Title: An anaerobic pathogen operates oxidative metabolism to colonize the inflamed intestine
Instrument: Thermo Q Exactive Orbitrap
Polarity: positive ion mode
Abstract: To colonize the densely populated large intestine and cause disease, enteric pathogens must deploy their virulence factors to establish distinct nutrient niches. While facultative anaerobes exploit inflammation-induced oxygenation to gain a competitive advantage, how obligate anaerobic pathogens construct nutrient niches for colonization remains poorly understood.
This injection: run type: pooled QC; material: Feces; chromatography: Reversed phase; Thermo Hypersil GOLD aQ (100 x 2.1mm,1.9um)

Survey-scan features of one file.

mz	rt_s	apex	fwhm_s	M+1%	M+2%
113.964	2	1.2e6	2	-	-
118.086	4	2.7e6	1	-	-
134.081	4	7.7e5	2	-	-
113.964	5	1.2e6	1	-	-
118.086	6	2.9e6	1	-	-
98.512	7	1.6e6	3	-	-
85.085	8	1.5e6	2	-	-
118.086	9	2.8e6	2	-	-
118.086	10	3.0e6	3	-	-
106.086	10	8.9e5	4	-	-
106.086	10	8.1e5	1	-	-
98.512	11	1.7e6	4	-	-
113.964	12	1.1e6	1	-	-
106.086	12	8.6e5	1	-	-
113.964	12	1.2e6	3	-	-
113.964	14	1.2e6	4	-	-
85.085	16	1.5e6	2	-	-
118.086	16	2.8e6	1	-	-
98.512	16	1.4e6	1	-	-
85.085	18	1.5e6	1	-	-
106.086	18	8.2e5	2	-	-
98.512	19	1.6e6	1	-	-
98.512	20	1.4e6	1	-	-
118.086	20	3.0e6	2	-	-
113.964	20	1.1e6	3	-	-
106.086	22	8.7e5	3	-	-
134.081	22	8.2e5	19	-	-
118.086	23	2.7e6	1	-	-
113.964	23	1.1e6	7	-	-
98.512	24	1.5e6	4	-	-
106.086	25	8.7e5	2	-	-
118.086	25	2.9e6	1	6	-
118.086	26	2.9e6	6	6	-
85.085	26	1.4e6	1	-	-
98.512	27	1.5e6	2	-	-
106.086	27	8.5e5	1	-	-
106.086	29	8.5e5	4	-	-
98.512	31	1.6e6	3	-	-
118.086	31	2.9e6	2	6	-
85.085	32	1.5e6	1	-	-
113.964	32	1.2e6	8	-	-
118.086	33	2.8e6	2	-	-
98.512	33	1.5e6	1	-	-
85.085	34	1.6e6	3	-	-
98.512	34	1.5e6	3	-	-
118.086	35	2.8e6	2	-	-
98.512	36	1.5e6	1	-	-
98.512	38	1.4e6	2	-	-
113.964	39	1.1e6	3	-	-
118.086	40	2.8e6	1	-	-
106.086	40	9.3e5	7	-	-
113.964	41	1.1e6	2	-	-
134.081	41	8.1e5	8	-	-
118.086	41	3.0e6	2	-	-
98.512	43	1.5e6	2	-	-
118.086	44	2.9e6	2	-	-
113.964	44	1.1e6	2	-	-
113.964	46	1.1e6	6	-	-
106.086	46	8.7e5	4	-	-
106.086	47	8.3e5	5	-	-
146.165	47	3.0e6	1	-	-
134.081	47	7.7e5	2	-	-
85.085	48	1.5e6	12	-	-
275.208	51	1.0e6	7	-	-
128.019	51	6.5e6	1	-	-
83.536	51	5.3e6	1	-	-
125.986	52	8.2e6	1	-	-
173.626	52	1.2e6	6	-	-
100.025	52	8.5e6	1	-	-
112.112	52	2.2e6	5	-	-
199.611	52	1.2e6	7	-	-
74.032	52	7.5e6	1	-	-
167.013	52	5.8e6	1	-	-
129.139	52	4.7e6	4	8	-
74.033	52	4.3e6	1	-	-
147.169	52	4.2e6	4	-	-
138.108	52	2.6e6	6	-	-
152.111	52	2.3e6	7	16	-
308.218	52	1.0e6	6	-	-
145.009	52	9.8e5	4	-	-
202.629	52	9.3e5	6	-	-
160.181	52	8.4e5	4	-	-
71.029	52	4.5e6	1	-	-
129.020	52	4.1e6	1	-	-
84.012	52	3.6e6	1	-	-
202.191	53	8.3e5	6	-	-
130.017	53	7.6e6	2	-	-
168.025	53	2.2e6	6	16	-
102.970	53	2.1e6	2	-	-
79.018	53	7.3e6	2	-	-
218.984	53	2.0e6	1	-	-
166.114	53	8.3e5	6	-	-
301.150	53	7.9e5	6	-	-
142.590	53	2.1e6	5	-	-
98.512	53	1.6e6	12	-	-
206.619	53	1.4e6	6	21	-
259.213	53	8.2e5	5	-	-
154.036	53	8.2e5	5	-	-
113.964	54	1.7e6	7	-	-
156.593	54	1.5e6	6	-	-
268.948	54	1.1e6	5	-	-
258.937	54	1.1e6	4	-	-
220.981	54	7.6e5	4	-	-
95.044	54	6.4e6	4	-	-
94.546	54	5.3e6	5	-	-
188.176	54	5.2e6	1	-	-
86.993	54	2.9e6	5	14	-
84.038	54	2.9e6	3	-	-
92.541	54	1.9e6	5	-	-
72.081	54	1.4e6	7	-	-
240.967	54	1.2e6	4	-	-
186.981	54	1.1e6	5	-	-
147.516	54	8.4e5	2	-	-
425.952	54	8.4e5	3	-	-
260.010	54	7.9e5	3	-	-
162.967	54	7.5e5	5	-	-
71.029	54	7.8e6	4	-	-
266.016	54	4.1e6	4	17	15
102.034	54	3.5e6	5	-	-
144.957	54	3.4e6	5	-	-
224.990	54	3.0e6	4	-	-
99.512	54	2.9e6	3	-	-
141.959	54	1.9e6	34	-	-
195.621	54	1.7e6	6	-	-
423.955	54	1.2e6	4	-	-
353.947	54	1.2e6	4	-	-
89.545	54	1.1e6	5	-	-
171.100	54	1.1e6	6	-	-
100.967	54	9.3e5	5	-	-
119.014	54	8.7e5	4	-	-
89.108	54	8.4e5	4	-	-
309.974	54	8.4e5	5	-	-
80.035	54	8.2e5	5	-	-
186.634	54	7.5e5	6	-	-
91.028	55	2.9e6	5	-	-
198.940	55	2.8e6	5	-	-
200.973	55	2.4e6	4	-	-
116.962	55	2.1e6	5	-	-
71.529	55	1.5e6	3	-	-
75.032	55	1.3e6	5	-	-
100.510	55	1.3e6	6	-	-
182.962	55	1.3e6	5	-	-
70.514	55	1.2e6	5	-	-
89.507	55	1.1e6	6	-	-
185.023	55	1.0e6	4	-	-
143.597	55	8.4e5	1	-	-
89.009	55	8.3e5	5	-	-
72.009	55	7.6e5	5	-	-
74.033	55	7.5e6	5	-	-
130.086	55	4.7e6	1	-	-
185.983	55	4.5e6	5	-	-
129.594	55	1.9e6	6	-	-
91.006	55	1.7e6	5	-	-
72.028	55	1.5e6	5	-	-
91.014	55	7.8e5	5	-	-
243.000	55	4.3e6	4	14	13
102.970	55	3.2e6	4	-	-
257.977	55	2.8e6	4	-	-
118.035	55	1.5e6	4	-	-
228.614	55	1.4e6	5	39	-
112.967	55	1.3e6	5	-	-
263.933	55	1.3e6	3	-	-
98.014	55	1.2e6	5	-	-
143.959	55	1.1e6	5	-	-
117.576	55	1.0e6	3	-	-
255.944	55	1.0e6	4	-	-
129.576	55	9.0e5	3	-	-
141.051	55	8.9e5	3	-	-
286.958	55	7.8e5	4	-	-
304.960	55	7.8e5	4	-	-
83.015	55	5.5e6	4	-	-
143.997	55	5.4e6	5	-	-
101.025	55	3.8e6	4	-	-
99.512	55	3.3e6	2	-	-
149.953	55	3.3e6	5	-	-
146.030	55	3.3e6	4	18	17
216.951	55	3.2e6	4	13	14
184.986	55	2.8e6	5	-	-
280.993	55	2.2e6	4	12	13
124.041	55	2.1e6	4	-	-
248.160	55	2.1e6	3	-	-
139.527	55	1.8e6	5	-	-
92.043	55	1.5e6	4	-	-
299.964	55	1.4e6	4	-	-
105.003	55	1.4e6	4	-	-
283.026	55	1.3e6	4	-	-
92.523	55	1.1e6	4	-	-
111.519	55	1.0e6	5	-	-
251.160	55	1.0e6	5	-	-
276.155	55	9.6e5	3	-	-
194.975	55	9.2e5	5	-	-
181.988	55	8.9e5	4	-	-
255.939	55	7.6e5	4	-	-
169.046	56	5.2e6	5	6	15
234.145	56	3.0e6	4	14	-
112.087	56	2.4e6	7	-	-
115.964	56	2.1e6	5	-	-
190.979	56	1.8e6	5	-	-
275.171	56	1.6e6	4	15	-
140.962	56	1.4e6	5	-	-
97.992	56	1.4e6	4	-	-
214.918	56	1.3e6	5	-	-
192.976	56	1.1e6	5	-	-
102.571	56	1.0e6	2	-	-
138.089	56	9.4e5	4	-	-
99.531	56	4.8e6	5	-	-
94.547	56	3.2e6	5	-	-
84.038	56	2.3e6	2	-	-
74.030	56	1.6e6	4	-	-
124.087	56	1.3e6	6	-	-
153.949	56	1.2e6	5	-	-
88.024	56	1.1e6	6	-	-
204.134	56	5.2e6	3	9	-
156.077	56	3.2e6	1	-	-
261.156	56	1.8e6	4	-	-
151.950	56	1.8e6	5	-	-
129.102	56	1.3e6	3	-	-
103.050	56	1.2e6	5	-	-
163.108	56	1.5e6	3	-	-
232.140	56	1.4e6	4	-	-
129.022	56	1.3e6	2	-	-
109.579	56	1.2e6	4	-	-
283.140	56	7.9e5	3	-	-
156.014	56	7.8e5	5	-	-
218.150	57	4.2e6	4	-	-
309.165	57	4.1e6	3	18	-
133.097	57	3.2e6	3	-	-
168.077	57	4.7e6	3	9	-
131.129	57	1.9e6	5	-	-
116.071	57	1.8e6	3	-	-
198.087	57	8.1e5	2	-	-
182.093	57	7.9e5	4	-	-
215.088	57	1.5e6	3	-	-
238.155	57	1.1e6	7	-	-
152.947	57	8.7e5	3	-	-
318.937	58	1.2e6	2	22	30
177.996	58	7.7e5	3	-	-
237.070	58	1.1e6	2	-	-
174.160	58	7.5e5	6	-	-
272.944	58	3.4e6	2	11	18
220.935	58	1.4e6	2	-	-
288.922	58	9.8e5	2	-	-
204.957	58	3.9e6	2	12	12
340.932	58	2.1e6	2	11	11
288.918	58	1.5e6	2	16	27
408.919	58	1.5e6	2	15	16
356.905	58	1.1e6	2	-	-
424.893	59	1.3e6	2	-	-
161.129	59	1.2e6	4	-	-
476.907	59	1.0e6	2	-	-
492.881	59	8.3e5	2	-	-
169.095	59	6.0e6	3	8	-
191.077	59	5.0e6	3	6	-
164.921	59	1.1e6	2	-	-
207.051	59	2.1e6	3	-	-
327.052	59	2.0e6	2	10	-
259.064	59	1.8e6	3	-	-
180.895	59	9.2e5	2	-	-
463.026	59	7.8e5	2	-	-
566.889	60	1.6e6	2	13	-
343.026	60	1.5e6	2	-	-
275.038	60	9.8e5	3	-	-
395.039	60	9.4e5	2	-	-
82.027	60	8.8e5	5	-	-
310.913	60	6.4e6	3	5	8
378.900	60	6.1e6	3	6	8
362.926	60	5.1e6	3	6	-
446.888	60	5.1e6	3	7	8
294.939	60	4.6e6	3	5	-
430.914	60	3.6e6	3	7	-
219.083	60	3.3e6	3	7	-
462.862	60	3.2e6	3	7	13
514.875	60	3.0e6	3	10	9
498.901	60	2.5e6	3	10	-
582.863	60	2.2e6	2	9	-
530.849	60	1.9e6	3	8	13
650.850	60	1.6e6	2	13	-
598.837	60	1.5e6	2	-	-
666.824	60	1.2e6	3	-	-
478.836	60	1.1e6	3	-	-
718.837	60	1.1e6	2	-	-
734.811	60	1.0e6	2	-	-
185.069	60	9.9e5	3	-	-
634.876	60	9.8e5	2	-	-
802.799	60	8.6e5	2	-	-
786.825	60	8.1e5	2	-	-
189.160	60	5.4e6	4	-	-
106.951	60	4.8e6	3	-	-
174.938	60	3.8e6	3	-	-
394.874	60	3.4e6	3	-	-
326.887	60	3.1e6	3	-	-
410.848	60	1.0e6	3	-	-
258.900	60	7.2e6	3	4	15
122.925	60	6.1e6	3	-	-
197.101	60	5.9e6	4	7	-
176.122	60	2.5e6	7	9	-
124.923	60	8.7e5	3	-	-
287.070	60	7.8e5	3	-	-
156.150	61	3.1e6	2	9	-
235.057	61	2.0e6	3	-	-
213.075	61	3.2e6	4	6	-
190.912	61	2.2e6	3	-	-
274.873	61	1.6e6	3	-	-
436.859	61	1.3e6	2	-	-
218.043	61	1.3e6	4	-	-
352.897	61	1.0e6	2	-	-
300.884	61	9.5e5	2	-	-
260.197	61	9.2e5	2	-	-
452.833	61	8.3e5	2	-	-
504.846	61	8.1e5	2	-	-
265.112	61	8.7e6	2	15	4
120.102	61	3.7e6	3	-	-
232.897	61	3.7e6	2	-	-
357.250	61	3.4e6	1	-	-
370.231	61	3.2e6	1	18	-
216.923	61	3.1e6	2	-	-
266.160	61	2.8e6	2	-	-
288.228	61	2.3e6	1	-	-
170.604	61	2.3e6	1	-	-
80.948	61	2.2e6	2	-	-
112.896	61	2.1e6	2	-	-
96.922	61	2.1e6	2	-	-
248.871	61	1.8e6	2	-	-
368.872	61	1.5e6	2	-	-
234.894	61	1.3e6	2	-	-
373.245	61	1.2e6	2	-	-
324.226	61	1.1e6	1	-	-
199.991	61	9.6e5	2	-	-
384.845	61	9.6e5	2	-	-
420.885	61	9.3e5	2	-	-
342.861	61	8.6e5	3	-	-
284.910	61	8.3e5	2	-	-
264.845	61	7.8e5	2	-	-
122.071	61	7.6e5	2	-	-
134.019	61	2.1e6	1	-	-
178.009	61	1.8e6	2	-	-
243.170	61	1.1e6	1	-	-
297.968	61	9.0e5	2	-	-
757.199	61	8.9e5	2	-	-
120.003	61	8.8e5	3	-	-
269.994	61	7.9e5	2	-	-
287.244	62	3.3e6	2	-	-
114.066	62	2.6e6	1	-	-
169.986	62	2.4e6	2	-	-
214.006	62	2.1e6	2	-	-
229.980	62	1.6e6	1	-	-
185.960	62	1.5e6	2	-	-
150.014	62	1.1e6	2	-	-
281.994	62	1.1e6	2	-	-
433.093	62	1.0e6	3	-	-
193.983	62	9.8e5	2	-	-
149.993	62	8.2e5	2	-	-
243.183	62	6.2e6	1	-	-
192.024	62	5.8e6	2	-	-
395.095	62	3.8e6	2	14	-
207.207	62	2.6e6	1	-	-
207.998	62	2.5e6	2	-	-
118.086	62	2.2e6	2	-	-
245.180	62	2.0e6	1	-	-
233.042	62	1.1e6	1	-	-
449.067	62	8.5e5	2	-	-
164.029	62	8.0e5	2	-	-
455.116	62	2.9e6	2	19	-
169.058	62	2.5e6	1	-	-
152.022	62	2.0e6	1	-	-
221.042	62	1.8e6	2	-	-
156.027	62	1.7e6	2	-	-
155.043	62	1.7e6	2	-	-
185.032	62	1.5e6	1	-	-
284.122	62	1.1e6	4	-	-
249.037	62	9.5e5	2	-	-
379.121	62	7.7e6	2	13	-
246.181	62	7.5e6	3	14	-
543.132	62	6.6e6	3	22	-
439.142	62	6.4e6	2	13	-
217.068	62	5.7e6	2	-	-
205.068	62	4.8e6	2	-	-
136.048	62	3.8e6	1	-	-
705.185	62	3.7e6	2	35	-
198.085	62	3.3e6	1	-	-
329.218	62	3.3e6	2	18	-
179.129	62	3.1e6	3	19	-
399.144	62	2.7e6	1	-	-
214.059	62	2.6e6	1	-	-
186.016	62	2.2e6	1	-	-
233.063	62	1.9e6	2	-	-
213.048	62	1.9e6	2	-	-
271.092	62	1.2e6	2	-	-
293.084	62	1.1e6	2	-	-
541.174	62	1.1e6	2	-	-
133.060	62	1.0e6	2	-	-
284.085	62	1.0e6	1	-	-
137.071	62	9.9e5	2	-	-
188.035	62	9.8e5	1	-	-
145.097	62	9.7e5	2	-	-
328.187	62	9.2e5	2	-	-
152.032	62	8.4e5	2	-	-
383.229	62	7.9e5	2	-	-
263.074	62	7.8e5	2	-	-
290.146	63	5.3e6	2	11	-
